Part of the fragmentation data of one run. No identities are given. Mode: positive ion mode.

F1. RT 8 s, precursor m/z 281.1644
Mass	Int.
149.023	593
150.027	805
151.028	1000
205.082	50
206.087	69
207.090	199
281.164	324

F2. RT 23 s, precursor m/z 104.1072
Mass	Int.
56.049	14
58.066	221
59.074	15
60.081	341
104.105	1000

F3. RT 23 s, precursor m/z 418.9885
Mass	Int.
104.992	314
140.103	47
172.979	169
186.995	871
254.982	915
255.057	50
268.997	1000
301.147	58
336.987	60
337.061	61
337.128	42
418.990	893

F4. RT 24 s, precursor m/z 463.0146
Mass	Int.
135.002	543
186.995	40
217.007	42
217.080	71
268.996	45
299.009	1000
381.081	71
463.014	436

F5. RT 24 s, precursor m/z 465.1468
Mass	Int.
104.992	57
186.995	158
301.141	1000
465.148	199

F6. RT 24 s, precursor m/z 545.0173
Mass	Int.
135.003	296
186.994	54
217.010	71
217.082	42
267.157	77
268.998	132
299.010	830
299.081	43
381.007	107
381.028	40
381.089	119
433.008	57
463.019	333
463.064	43
545.021	1000

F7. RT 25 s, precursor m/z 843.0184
Mass	Int.
268.999	256
350.982	26
433.004	292
515.006	506
597.014	68
597.040	51
678.928	168
678.999	70
679.026	139
679.038	24
743.899	50
760.996	178
782.881	26
783.201	64
843.020	1000

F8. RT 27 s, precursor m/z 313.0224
Mass	Int.
62.983	45
88.978	87
91.055	714
104.993	42
105.028	502
144.984	55
149.022	1000
187.032	283
205.087	319
212.060	78
226.988	289
231.058	49
231.095	64
235.179	63
239.070	66
252.982	140
269.035	900
313.026	286

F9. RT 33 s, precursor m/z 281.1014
Mass	Int.
119.050	72
121.031	42
149.023	578
150.027	836
151.028	1000
205.084	51
206.088	43
207.092	184
281.098	99

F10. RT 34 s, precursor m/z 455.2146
Mass	Int.
69.046	250
105.071	10
321.207	11
387.181	116
414.273	26
437.158	54
438.257	12
438.343	12
455.213	1000

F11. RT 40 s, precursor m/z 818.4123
Mass	Int.
119.086	92
387.178	317
404.205	193
415.210	1000
432.240	575
818.412	494

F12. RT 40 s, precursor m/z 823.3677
Mass	Int.
409.161	255
437.193	1000
823.362	413

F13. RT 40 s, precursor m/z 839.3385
Mass	Int.
425.135	348
453.169	1000
839.333	234

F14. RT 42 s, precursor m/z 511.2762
Mass	Int.
97.077	518
125.105	89
293.198	102
328.824	38
409.166	53
416.217	22
451.013	34
462.222	23
476.224	23
476.242	35
494.223	23
494.243	109
511.279	1000

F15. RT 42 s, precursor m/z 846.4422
Mass	Int.
119.085	85
415.210	1000
432.239	458
846.443	362

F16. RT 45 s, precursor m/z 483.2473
Mass	Int.
69.047	1000
97.079	191
119.082	119
119.090	103
119.099	62
214.990	56
222.143	113
256.937	91
360.905	468
360.935	144
362.889	108
378.901	111
378.945	194
378.962	65
378.988	194
380.996	148
400.971	76
415.207	820
415.229	309
420.886	156
423.232	312
438.884	119
466.379	205

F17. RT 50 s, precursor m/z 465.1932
Mass	Int.
59.062	324
104.990	46
186.997	92
187.095	31
298.871	58
301.140	480
314.935	79
319.899	40
323.226	121
325.224	20
342.024	103
382.938	66
385.283	154
402.910	78
402.975	22
403.027	90
404.841	22
404.904	67
404.935	247
405.300	45
406.128	90
420.988	183
421.009	161
430.088	93
448.116	118
448.246	71
465.197	1000

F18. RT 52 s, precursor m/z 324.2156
Mass	Int.
55.020	13
57.036	17
59.063	33
98.979	28
101.061	31
135.113	13
149.023	204
155.016	14
158.972	14
201.047	16
205.084	61
222.883	25
222.915	34
230.247	284
251.047	18
261.223	18
262.896	28
263.982	37
264.969	32
271.169	28
271.205	114
279.097	43
279.154	50
289.104	29
289.161	113
289.192	94
289.254	19
305.842	20
306.173	20
307.174	89
307.217	37
307.248	104
324.217	1000

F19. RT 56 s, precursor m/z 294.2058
Mass	Int.
57.072	59
121.066	44
159.078	61
161.096	815
165.055	88
171.138	52
179.105	156
201.085	45
203.106	501
221.114	1000
235.168	74
238.113	49
277.181	461
277.207	100
277.227	73
294.209	765

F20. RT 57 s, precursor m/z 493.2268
Mass	Int.
59.062	147
102.128	13
103.134	7
215.122	62
288.874	21
326.874	30
335.122	15
351.120	8
366.857	8
370.850	24
398.075	8
404.927	8
476.310	55
493.226	1000

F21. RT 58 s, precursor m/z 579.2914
Mass	Int.
301.141	1000
579.294	298

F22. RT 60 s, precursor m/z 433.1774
Mass	Int.
107.085	48
119.085	543
120.089	195
135.081	116
136.086	99
281.145	45
310.895	56
319.284	69
326.935	57
372.945	42
414.964	44
415.205	54
416.214	1000
433.181	434

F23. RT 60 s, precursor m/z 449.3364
Mass	Int.
59.062	308
220.115	14
282.949	16
324.940	17
326.931	13
328.970	21
344.940	13
389.005	14
389.164	14
389.339	19
414.296	14
449.336	1000

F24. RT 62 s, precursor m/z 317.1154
Mass	Int.
58.069	17
86.096	31
98.974	40
102.125	15
128.951	36
136.926	18
214.962	17
256.258	18
256.274	18
256.965	356
257.171	24
258.252	31
264.235	31
272.103	31
274.984	25
281.268	53
282.245	64
282.262	38
300.260	86
317.115	1000

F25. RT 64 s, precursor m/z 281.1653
Mass	Int.
122.033	68
123.032	55
149.022	631
150.026	863
151.028	1000
206.086	96
207.092	177
281.166	375

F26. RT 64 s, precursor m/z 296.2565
Mass	Int.
121.029	42
149.023	1000
205.085	168
279.160	212
296.255	140

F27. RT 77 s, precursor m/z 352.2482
Mass	Int.
59.061	51
74.098	1000
202.921	69
279.100	172
334.183	66
335.280	265

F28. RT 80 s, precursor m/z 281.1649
Mass	Int.
121.027	40
149.022	589
150.026	837
151.027	1000
206.089	73
207.091	203
281.164	283

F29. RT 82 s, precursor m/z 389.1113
Mass	Int.
59.063	50
88.111	43
111.092	124
129.054	150
130.052	43
133.016	48
147.066	91
149.022	169
149.042	271
190.999	75
207.031	1000
220.884	62
223.060	869
248.993	73
250.966	80
263.022	68
281.052	793
297.080	375
301.158	65
328.972	91
355.069	181
371.075	48
371.112	97
372.236	137
372.315	376

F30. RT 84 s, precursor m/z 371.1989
Mass	Int.
59.063	1000
73.049	104
88.076	86
129.062	138
241.183	94
250.966	96
267.000	248
268.983	374
371.198	234

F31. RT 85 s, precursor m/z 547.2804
Mass	Int.
59.063	109
119.086	13
133.085	12
177.110	12
178.113	14
248.207	9
269.220	8
291.222	8
291.239	14
292.234	14
403.239	8
404.245	19
426.965	7
529.379	7
530.251	9
530.285	11
530.376	146
545.709	8
547.280	1000

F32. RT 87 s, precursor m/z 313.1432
Mass	Int.
91.055	779
149.023	1000
205.087	296
239.072	53
313.146	547

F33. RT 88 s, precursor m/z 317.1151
Mass	Int.
86.098	22
98.975	40
102.125	18
128.951	21
196.946	25
214.955	22
256.965	412
258.255	29
275.162	23
282.213	31
282.247	40
317.117	1000

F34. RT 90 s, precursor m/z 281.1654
Mass	Int.
121.030	44
149.022	588
150.026	894
151.028	1000
205.088	49
206.090	97
207.091	209
281.164	267

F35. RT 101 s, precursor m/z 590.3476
Mass	Int.
88.112	205
133.083	9
291.230	13
427.305	13
503.242	11
532.343	11
573.396	68
590.347	1000

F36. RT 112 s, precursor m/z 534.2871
Mass	Int.
119.085	230
263.128	68
383.188	54
397.203	41
474.265	95
475.269	458
517.257	1000
534.283	184

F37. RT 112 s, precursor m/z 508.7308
Mass	Int.
230.249	1000
350.988	114
435.220	508

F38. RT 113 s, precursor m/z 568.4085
Mass	Int.
184.073	125
492.345	78
510.355	1000
568.410	144

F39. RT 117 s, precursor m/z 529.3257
Mass	Int.
104.107	63
162.946	16
240.100	14
309.215	6
327.291	23
336.655	9
366.191	7
433.213	10
433.258	6
445.201	31
489.224	9
492.278	27
492.344	112
499.790	51
510.355	5
527.637	10
529.329	1000

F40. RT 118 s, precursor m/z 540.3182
Mass	Int.
104.107	132
162.950	33
203.004	16
203.017	16
301.143	13
473.277	98
480.275	8
489.226	33
489.251	33
492.291	25
510.776	25
523.420	111
532.342	176
540.319	1000

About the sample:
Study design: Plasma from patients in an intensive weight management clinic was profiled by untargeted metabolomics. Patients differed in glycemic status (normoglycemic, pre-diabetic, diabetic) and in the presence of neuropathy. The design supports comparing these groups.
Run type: standard
Method: reversed-phase LC-MS QTOF positive mode
Material: lipid standards
Data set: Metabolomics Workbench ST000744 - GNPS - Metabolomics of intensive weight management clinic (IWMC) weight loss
